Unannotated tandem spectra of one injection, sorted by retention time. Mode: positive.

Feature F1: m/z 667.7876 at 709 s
123.041, 5
197.079, 4
221.113, 4
223.092, 4
311.139, 5
664.476, 4
665.360, 5
665.430, 6
665.560, 5
667.788, 100

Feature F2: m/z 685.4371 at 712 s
123.040, 3
197.078, 3
209.076, 3
216.097, 2
235.131, 3
237.103, 3
255.120, 2
683.433, 3
683.600, 4
685.437, 100

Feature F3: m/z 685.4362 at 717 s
685.436, 100

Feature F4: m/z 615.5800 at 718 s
123.040, 3
158.963, 3
193.079, 2
216.918, 3
217.103, 2
226.950, 4
559.520, 6
560.527, 3
613.549, 4
615.581, 100

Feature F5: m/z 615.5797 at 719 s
195.098, 2
217.102, 2
223.093, 2
235.127, 2
307.152, 2
559.518, 16
560.521, 7
613.465, 2
613.546, 5
615.581, 100

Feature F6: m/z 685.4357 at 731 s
123.040, 7
158.964, 3
181.084, 4
195.100, 3
197.074, 2
223.092, 2
267.114, 2
559.525, 2
683.435, 4
685.437, 100

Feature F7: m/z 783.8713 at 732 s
205.081, 2
209.077, 3
216.917, 3
217.115, 3
226.947, 5
311.140, 2
780.519, 2
780.768, 2
781.182, 3
783.870, 100

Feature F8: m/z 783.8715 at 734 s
124.086, 3
158.961, 3
216.921, 5
226.949, 4
783.871, 100

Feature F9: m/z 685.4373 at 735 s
123.040, 7
158.964, 3
209.073, 3
226.952, 3
281.136, 4
683.335, 2
683.393, 3
683.434, 3
685.436, 100

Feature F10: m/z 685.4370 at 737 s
90.977, 3
137.054, 8
158.961, 5
195.097, 3
205.044, 3
226.949, 4
329.154, 4
433.314, 5
683.426, 7
685.437, 100

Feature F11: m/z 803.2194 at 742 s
90.974, 3
158.963, 2
174.995, 2
226.950, 3
253.102, 2
387.197, 2
467.312, 3
784.202, 4
803.220, 100

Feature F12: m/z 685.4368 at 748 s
123.039, 4
137.056, 5
175.032, 4
181.080, 6
195.100, 4
216.918, 3
237.110, 4
251.130, 3
683.439, 5
685.439, 100

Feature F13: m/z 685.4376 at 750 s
132.989, 3
158.962, 3
195.101, 3
226.950, 4
253.105, 3
267.119, 4
433.319, 3
683.428, 4
683.626, 4
685.436, 100

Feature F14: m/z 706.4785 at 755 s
107.968, 4
123.037, 7
132.985, 5
197.080, 5
219.061, 5
269.141, 5
297.129, 4
409.265, 6
703.462, 6
706.482, 100

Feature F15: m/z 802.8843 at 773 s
158.962, 5
226.948, 4
409.264, 3
525.348, 3
641.417, 3
802.883, 100

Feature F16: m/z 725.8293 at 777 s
123.043, 10
158.962, 7
223.094, 6
309.176, 4
321.126, 3
685.437, 50
686.436, 24
687.443, 11
724.057, 4
725.830, 100

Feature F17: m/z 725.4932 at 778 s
90.974, 6
158.964, 11
181.086, 6
216.921, 7
226.948, 16
243.942, 6
685.439, 74
686.435, 33
687.452, 9
725.493, 100

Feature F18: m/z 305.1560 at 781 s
80.946, 8
82.943, 4
91.052, 4
249.112, 4
303.142, 14
305.154, 100

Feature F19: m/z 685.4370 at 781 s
90.976, 5
181.083, 10
197.079, 6
205.044, 8
217.103, 6
221.120, 6
226.950, 9
683.358, 6
683.435, 12
685.440, 100

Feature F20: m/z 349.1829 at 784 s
80.946, 5
293.136, 6
295.152, 5
347.171, 17
349.183, 100

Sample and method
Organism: Homo sapiens
Mass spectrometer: maXis
Preparation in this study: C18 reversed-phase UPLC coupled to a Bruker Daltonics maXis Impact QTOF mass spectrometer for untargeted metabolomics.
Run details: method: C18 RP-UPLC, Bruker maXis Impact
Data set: ONR Fecal match - ONR Plasma match
Keywords: human feces, human plasma
